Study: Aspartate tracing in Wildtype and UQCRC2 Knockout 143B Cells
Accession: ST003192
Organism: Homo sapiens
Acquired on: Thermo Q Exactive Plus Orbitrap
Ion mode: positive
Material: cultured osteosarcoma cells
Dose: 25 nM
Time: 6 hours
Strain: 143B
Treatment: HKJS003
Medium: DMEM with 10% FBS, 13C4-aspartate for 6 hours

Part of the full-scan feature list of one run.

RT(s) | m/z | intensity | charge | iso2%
675 | 281.247 | 2.5e4 | - | -
677 | 362.985 | 2.3e5 | - | -
677 | 202.997 | 6.2e4 | - | -
677 | 323.995 | 4.3e4 | - | -
677 | 460.949 | 3.9e4 | - | -
677 | 142.938 | 3.6e4 | - | -
677 | 280.096 | 3.1e4 | - | -
677 | 132.077 | 3.1e4 | - | -
677 | 132.081 | 2.9e4 | - | -
677 | 99.092 | 2.3e4 | - | -
678 | 400.969 | 7.0e4 | - | -
678 | 516.425 | 3.4e4 | - | -
678 | 197.117 | 3.3e4 | - | -
679 | 364.226 | 3.2e4 | - | -
679 | 170.092 | 2.4e4 | - | -
681 | 289.980 | 4.8e4 | - | -
681 | 684.201 | 3.1e4 | - | -
682 | 483.991 | 1.4e5 | - | -
682 | 164.128 | 8.0e4 | - | -
682 | 243.185 | 6.9e4 | - | -
682 | 256.030 | 3.8e4 | - | -
682 | 215.016 | 3.6e4 | - | -
682 | 97.040 | 3.0e4 | - | -
682 | 207.138 | 3.0e4 | - | -
684 | 74.094 | 5.6e4 | - | -
684 | 282.279 | 4.3e4 | - | -
684 | 220.206 | 2.9e4 | - | -
684 | 179.106 | 2.8e4 | - | -
685 | 257.152 | 3.1e4 | - | -
685 | 145.097 | 3.0e4 | - | -
685 | 300.216 | 2.4e4 | - | -
687 | 141.102 | 4.2e4 | - | -
687 | 99.056 | 3.2e4 | - | -
687 | 143.081 | 2.7e4 | - | -
687 | 169.122 | 2.6e4 | - | -
688 | 369.249 | 2.1e5 | 1 | -
688 | 124.041 | 9.9e4 | - | -
688 | 178.086 | 3.3e4 | - | -
690 | 198.149 | 3.6e4 | - | -
690 | 270.242 | 2.7e4 | - | -
690 | 105.045 | 2.6e4 | - | -
691 | 185.128 | 1.1e5 | - | -
691 | 163.123 | 4.6e4 | - | -
691 | 177.091 | 4.1e4 | - | -
691 | 127.112 | 3.4e4 | - | -
691 | 210.112 | 3.0e4 | - | -
691 | 342.300 | 2.7e4 | - | -
693 | 115.087 | 1.7e5 | - | -
693 | 306.093 | 6.0e4 | - | -
693 | 162.091 | 2.6e4 | - | -
693 | 126.066 | 2.6e4 | - | -
694 | 206.055 | 4.0e4 | - | -
696 | 198.112 | 3.6e4 | - | -
697 | 160.116 | 3.3e4 | - | -
697 | 140.070 | 3.2e4 | - | -
697 | 281.247 | 2.7e4 | - | -
697 | 227.200 | 2.3e4 | - | -
698 | 192.102 | 3.7e4 | - | -
698 | 184.133 | 2.9e4 | - | -
698 | 89.025 | 2.5e4 | - | -
700 | 358.233 | 3.4e4 | - | -
700 | 283.190 | 3.0e4 | - | -
700 | 235.080 | 2.8e4 | - | -
700 | 103.087 | 2.7e4 | - | -
700 | 346.046 | 2.6e4 | - | -
701 | 185.111 | 2.3e5 | - | -
701 | 300.983 | 3.6e4 | - | -
701 | 122.006 | 3.0e4 | - | -
701 | 112.051 | 2.9e4 | - | -
701 | 147.117 | 2.6e4 | - | -
701 | 206.138 | 2.6e4 | - | -
703 | 171.157 | 5.8e4 | - | -
703 | 101.108 | 3.5e4 | - | -
703 | 159.157 | 3.2e4 | - | -
703 | 167.118 | 2.3e4 | - | -
704 | 144.102 | 2.0e5 | - | -
704 | 111.081 | 3.5e4 | - | -
704 | 304.175 | 2.9e4 | - | -
704 | 332.185 | 2.5e4 | - | -
706 | 424.101 | 9.4e4 | - | -
706 | 618.071 | 4.2e4 | - | -
706 | 204.007 | 3.5e4 | - | -
707 | 98.060 | 3.7e4 | - | -
707 | 143.118 | 3.5e4 | - | -
707 | 283.263 | 2.8e4 | - | -
707 | 127.123 | 2.5e4 | - | -
709 | 243.158 | 8.3e4 | - | -
709 | 227.127 | 4.3e4 | - | -
709 | 429.278 | 3.3e4 | - | -
709 | 197.117 | 2.9e4 | - | -
709 | 153.102 | 2.8e4 | - | -
710 | 237.184 | 3.3e4 | - | -
710 | 300.891 | 3.3e4 | - | -
710 | 165.102 | 2.8e4 | - | -
710 | 164.136 | 2.7e4 | - | -
710 | 99.044 | 2.5e4 | - | -
712 | 164.930 | 4.8e4 | - | -
712 | 212.081 | 4.6e4 | - | -
712 | 173.156 | 3.6e4 | - | -
712 | 137.025 | 3.2e4 | - | -
712 | 182.154 | 3.1e4 | - | -
713 | 220.925 | 5.5e4 | - | -
713 | 121.028 | 4.1e4 | - | -
713 | 123.117 | 3.7e4 | - | -
713 | 210.112 | 3.6e4 | - | -
713 | 213.148 | 2.6e4 | - | -
715 | 160.097 | 4.1e4 | - | -
715 | 185.082 | 3.5e4 | - | -
715 | 173.165 | 3.1e4 | - | -
715 | 110.097 | 2.7e4 | - | -
715 | 147.055 | 2.7e4 | - | -
716 | 281.938 | 4.0e4 | - | -
716 | 173.074 | 3.0e4 | - | -
717 | 280.096 | 3.9e4 | - | -
717 | 264.195 | 3.6e4 | - | -
719 | 171.157 | 5.5e4 | - | -
719 | 173.081 | 4.8e4 | - | -
719 | 241.216 | 3.3e4 | - | -
719 | 157.086 | 3.2e4 | - | -
719 | 207.138 | 3.2e4 | - | -
719 | 158.165 | 3.0e4 | - | -
719 | 115.075 | 2.7e4 | - | -
720 | 74.095 | 6.5e4 | - | -
720 | 236.957 | 6.1e4 | - | -
720 | 126.128 | 4.7e4 | - | -
720 | 123.051 | 3.5e4 | - | -
720 | 174.149 | 3.2e4 | - | -
720 | 145.097 | 2.9e4 | - | -
720 | 251.185 | 2.8e4 | - | -
720 | 183.070 | 2.6e4 | - | -
720 | 135.117 | 2.4e4 | - | -
722 | 268.139 | 3.5e4 | - | -
722 | 262.180 | 2.8e4 | - | -
723 | 611.183 | 3.4e4 | - | -
725 | 388.253 | 3.2e4 | - | -
725 | 211.133 | 2.7e4 | - | -
725 | 235.080 | 2.6e4 | - | -
725 | 283.226 | 2.3e4 | - | -
725 | 117.070 | 2.3e4 | - | -
726 | 523.997 | 6.9e4 | - | -
726 | 127.112 | 4.2e4 | - | -
726 | 280.983 | 3.5e4 | - | -
726 | 316.284 | 3.1e4 | - | -
726 | 269.247 | 2.8e4 | - | -
728 | 201.123 | 3.1e4 | - | -
728 | 342.300 | 3.1e4 | - | -
729 | 405.008 | 4.3e4 | - | -
729 | 134.060 | 4.3e4 | - | -
729 | 283.263 | 3.4e4 | - | -
729 | 516.425 | 3.0e4 | - | -
731 | 122.081 | 4.4e4 | - | -
731 | 684.201 | 3.2e4 | - | -
731 | 213.148 | 3.1e4 | - | -
732 | 274.216 | 4.6e4 | - | -
732 | 284.294 | 4.2e4 | - | -
732 | 185.117 | 4.0e4 | - | -
732 | 177.127 | 3.7e4 | - | -
732 | 238.167 | 2.8e4 | - | -
735 | 206.154 | 4.2e4 | - | -
735 | 173.156 | 3.7e4 | - | -
735 | 112.051 | 2.6e4 | - | -
735 | 175.112 | 2.6e4 | - | -
736 | 97.040 | 3.9e4 | - | -
736 | 255.195 | 2.9e4 | - | -
736 | 187.107 | 2.7e4 | - | -
736 | 138.102 | 2.5e4 | - | -
736 | 300.891 | 2.4e4 | - | -
738 | 429.278 | 4.3e4 | - | -
738 | 200.128 | 3.4e4 | - | -
738 | 127.123 | 3.3e4 | - | -
738 | 393.297 | 3.0e4 | - | -
738 | 140.070 | 2.8e4 | - | -
739 | 212.086 | 1.0e5 | - | -
739 | 198.128 | 4.3e4 | - | -
739 | 90.018 | 3.7e4 | - | -
739 | 264.195 | 2.9e4 | - | -
739 | 111.117 | 2.6e4 | - | -
739 | 196.118 | 2.5e4 | - | -
741 | 216.632 | 5.8e4 | - | -
741 | 151.112 | 4.3e4 | - | -
741 | 204.123 | 3.8e4 | - | -
741 | 192.102 | 3.0e4 | - | -
741 | 281.247 | 2.9e4 | - | -
741 | 162.091 | 2.8e4 | - | -
741 | 227.154 | 2.7e4 | - | -
742 | 110.097 | 3.0e4 | - | -
742 | 371.339 | 2.9e4 | - | -
744 | 199.096 | 5.1e4 | - | -
744 | 163.123 | 3.7e4 | - | -
744 | 137.025 | 2.8e4 | - | -
747 | 100.040 | 2.8e4 | - | -
748 | 198.112 | 2.9e4 | - | -
748 | 206.138 | 2.9e4 | - | -
750 | 88.079 | 7.5e4 | - | -
750 | 289.040 | 4.0e4 | - | -
750 | 235.080 | 3.7e4 | - | -
750 | 184.133 | 3.5e4 | - | -
750 | 92.058 | 3.1e4 | - | -
750 | 207.138 | 3.0e4 | - | -
750 | 270.242 | 2.9e4 | - | -
750 | 130.142 | 2.5e4 | - | -
751 | 151.086 | 4.3e4 | - | -
751 | 335.278 | 4.3e4 | - | -
751 | 101.071 | 3.9e4 | - | -
751 | 352.305 | 3.3e4 | - | -
751 | 315.187 | 3.2e4 | - | -
751 | 115.131 | 3.1e4 | - | -
751 | 244.059 | 2.8e4 | - | -
751 | 314.283 | 2.3e4 | - | -
752 | 358.200 | 2.0e5 | 1 | -
752 | 169.094 | 1.5e5 | - | -
752 | 218.186 | 8.9e4 | - | -
752 | 458.383 | 4.3e4 | - | -
752 | 101.108 | 4.0e4 | - | -
752 | 270.148 | 3.5e4 | - | -
752 | 178.086 | 3.3e4 | - | -
754 | 129.102 | 2.2e5 | - | -
754 | 191.102 | 1.3e5 | - | -
754 | 191.076 | 1.2e5 | - | -
754 | 209.074 | 6.4e4 | - | -
754 | 399.143 | 2.8e4 | - | -
755 | 148.110 | 3.7e4 | - | -
755 | 140.070 | 3.2e4 | - | -
757 | 271.143 | 1.8e5 | - | -
757 | 210.108 | 1.2e5 | - | -
757 | 267.058 | 9.0e4 | - | -
757 | 212.081 | 4.6e4 | - | -
757 | 365.035 | 3.5e4 | - | -
757 | 176.093 | 3.4e4 | - | -
757 | 304.175 | 3.3e4 | - | -
757 | 139.086 | 3.0e4 | - | -
757 | 302.196 | 2.8e4 | - | -
758 | 212.084 | 1.1e5 | - | -
758 | 145.097 | 3.8e4 | - | -
758 | 125.060 | 3.7e4 | - | -
761 | 241.216 | 3.6e4 | - | -
763 | 185.081 | 4.1e4 | - | -
763 | 164.115 | 3.0e4 | - | -
763 | 122.060 | 2.9e4 | - | -
764 | 555.146 | 6.5e4 | - | -
764 | 140.985 | 3.4e4 | - | -
764 | 238.167 | 3.4e4 | - | -
764 | 200.128 | 3.2e4 | - | -
766 | 360.032 | 2.0e5 | - | -
766 | 286.055 | 1.1e5 | - | -
766 | 326.089 | 9.6e4 | - | -
766 | 258.060 | 6.8e4 | - | -
766 | 212.055 | 6.1e4 | - | -
766 | 171.157 | 4.7e4 | - | -
766 | 283.263 | 4.3e4 | - | -
766 | 325.086 | 3.8e4 | - | -
766 | 179.106 | 3.5e4 | - | -
766 | 269.247 | 2.9e4 | - | -
767 | 137.065 | 9.9e4 | - | -
767 | 194.045 | 9.0e4 | - | -
767 | 385.072 | 5.6e4 | - | -
767 | 212.109 | 4.6e4 | - | -
767 | 88.080 | 4.1e4 | - | -
767 | 185.117 | 3.5e4 | - | -
767 | 611.183 | 3.0e4 | - | -
767 | 143.081 | 2.8e4 | - | -
768 | 276.071 | 1.2e5 | - | -
768 | 366.040 | 7.8e4 | - | -
768 | 348.071 | 4.9e4 | - | -
768 | 308.279 | 3.5e4 | - | -
768 | 82.066 | 3.3e4 | - | -
770 | 184.133 | 5.0e4 | - | -
770 | 139.086 | 4.3e4 | - | -
770 | 442.022 | 3.5e4 | - | -
770 | 98.071 | 3.4e4 | - | -
770 | 173.074 | 2.8e4 | - | -
771 | 204.123 | 3.8e4 | - | -
771 | 225.185 | 3.8e4 | - | -
771 | 157.097 | 3.6e4 | - | -
771 | 101.096 | 3.5e4 | - | -
771 | 352.305 | 3.2e4 | - | -
771 | 178.086 | 3.2e4 | - | -
771 | 199.132 | 3.2e4 | - | -
771 | 225.148 | 3.0e4 | - | -
773 | 295.226 | 5.0e4 | - | -
773 | 101.071 | 3.4e4 | - | -
773 | 212.081 | 3.4e4 | - | -
774 | 171.101 | 6.3e4 | - | -
774 | 137.096 | 5.3e4 | - | -
774 | 141.102 | 3.6e4 | - | -
774 | 121.028 | 3.3e4 | - | -
774 | 280.263 | 2.8e4 | - | -
776 | 99.056 | 3.1e4 | - | -
776 | 236.164 | 2.8e4 | - | -
777 | 175.109 | 5.0e4 | - | -
777 | 243.185 | 4.7e4 | - | -
777 | 227.200 | 4.6e4 | - | -
777 | 127.123 | 3.7e4 | - | -
777 | 202.122 | 3.3e4 | - | -
777 | 264.195 | 2.9e4 | - | -
779 | 205.004 | 6.3e4 | - | -
779 | 137.018 | 4.5e4 | - | -
779 | 201.123 | 4.4e4 | - | -
779 | 211.169 | 4.0e4 | - | -
779 | 391.283 | 4.0e4 | - | -
779 | 227.164 | 3.6e4 | - | -
779 | 164.128 | 3.6e4 | - | -
779 | 160.116 | 3.4e4 | - | -
779 | 235.080 | 3.1e4 | - | -
779 | 170.092 | 2.5e4 | - | -
780 | 332.185 | 3.9e4 | - | -
780 | 98.060 | 3.2e4 | - | -
780 | 165.102 | 3.0e4 | - | -
782 | 137.054 | 5.4e4 | - | -
782 | 418.379 | 4.3e4 | - | -
782 | 214.180 | 3.5e4 | - | -
782 | 214.158 | 3.0e4 | - | -
782 | 283.190 | 2.9e4 | - | -
783 | 219.108 | 1.0e5 | - | -
783 | 288.195 | 3.2e4 | - | -
784 | 130.097 | 2.0e5 | - | -
784 | 137.078 | 1.2e5 | - | -
784 | 197.153 | 3.5e4 | - | -
784 | 237.954 | 2.9e4 | - | -
786 | 197.101 | 1.7e5 | - | -
786 | 137.081 | 6.9e4 | - | -
786 | 137.083 | 4.5e4 | - | -
786 | 267.143 | 4.5e4 | - | -
787 | 386.206 | 8.7e4 | - | -
789 | 137.075 | 2.3e5 | - | -
789 | 158.092 | 2.0e5 | - | -
789 | 88.073 | 8.1e4 | - | -
789 | 219.082 | 4.6e4 | - | -
789 | 268.139 | 3.9e4 | - | -
789 | 135.117 | 3.1e4 | - | -
790 | 175.112 | 1.1e5 | - | -
790 | 171.100 | 5.5e4 | - | -
790 | 93.057 | 4.1e4 | - | -
790 | 157.108 | 3.9e4 | - | -
790 | 126.128 | 3.6e4 | - | -
792 | 176.116 | 2.1e5 | - | -
792 | 175.127 | 8.4e4 | - | -
792 | 238.114 | 6.8e4 | - | -
792 | 215.127 | 4.5e4 | - | -
792 | 255.195 | 3.5e4 | - | -
792 | 143.081 | 3.4e4 | - | -
792 | 220.169 | 3.2e4 | - | -
792 | 206.190 | 3.0e4 | - | -
792 | 102.013 | 2.9e4 | - | -
792 | 300.216 | 2.8e4 | - | -
793 | 181.059 | 4.3e4 | - | -
793 | 123.117 | 4.0e4 | - | -
793 | 216.158 | 3.0e4 | - | -
793 | 127.123 | 2.9e4 | - | -
795 | 175.125 | 5.5e4 | - | -
795 | 284.294 | 4.9e4 | - | -
795 | 252.664 | 4.7e4 | - | -
795 | 429.278 | 3.5e4 | - | -
795 | 537.165 | 3.3e4 | - | -
795 | 611.183 | 3.3e4 | - | -
795 | 98.060 | 3.3e4 | - | -
795 | 237.184 | 3.3e4 | - | -
795 | 164.115 | 3.2e4 | - | -
795 | 283.226 | 3.1e4 | - | -
795 | 171.116 | 2.7e4 | - | -
795 | 196.133 | 2.6e4 | - | -
796 | 137.060 | 1.1e5 | - | -
796 | 137.079 | 8.1e4 | - | -
796 | 137.019 | 4.7e4 | - | -
796 | 281.247 | 4.0e4 | - | -
796 | 304.175 | 3.5e4 | - | -
796 | 173.165 | 3.5e4 | - | -
796 | 144.927 | 3.3e4 | - | -
796 | 178.086 | 3.3e4 | - | -
796 | 143.118 | 3.1e4 | - | -
796 | 163.123 | 3.0e4 | - | -
796 | 206.117 | 2.8e4 | - | -
796 | 391.283 | 2.6e4 | - | -
798 | 119.060 | 4.5e4 | - | -
798 | 137.089 | 4.5e4 | - | -
798 | 198.149 | 4.1e4 | - | -
798 | 162.091 | 3.2e4 | - | -
798 | 254.159 | 2.6e4 | - | -
798 | 335.278 | 2.6e4 | - | -
799 | 197.117 | 3.7e4 | - | -
799 | 137.124 | 3.6e4 | - | -
799 | 115.131 | 3.5e4 | - | -
799 | 364.226 | 3.4e4 | - | -
800 | 141.102 | 4.2e4 | - | -
800 | 207.138 | 3.9e4 | - | -
800 | 160.097 | 3.7e4 | - | -
802 | 252.163 | 2.0e5 | - | -
802 | 141.983 | 4.5e4 | - | -
802 | 127.098 | 4.4e4 | - | -
802 | 90.080 | 3.8e4 | - | -
802 | 280.096 | 2.8e4 | - | -
803 | 124.041 | 1.3e5 | - | -
803 | 214.180 | 4.4e4 | - | -
803 | 235.080 | 3.8e4 | - | -
803 | 225.148 | 3.1e4 | - | -
803 | 101.108 | 2.9e4 | - | -
805 | 99.092 | 3.3e4 | - | -
805 | 196.118 | 2.9e4 | - | -
806 | 153.102 | 2.9e4 | - | -
806 | 214.158 | 2.4e4 | - | -
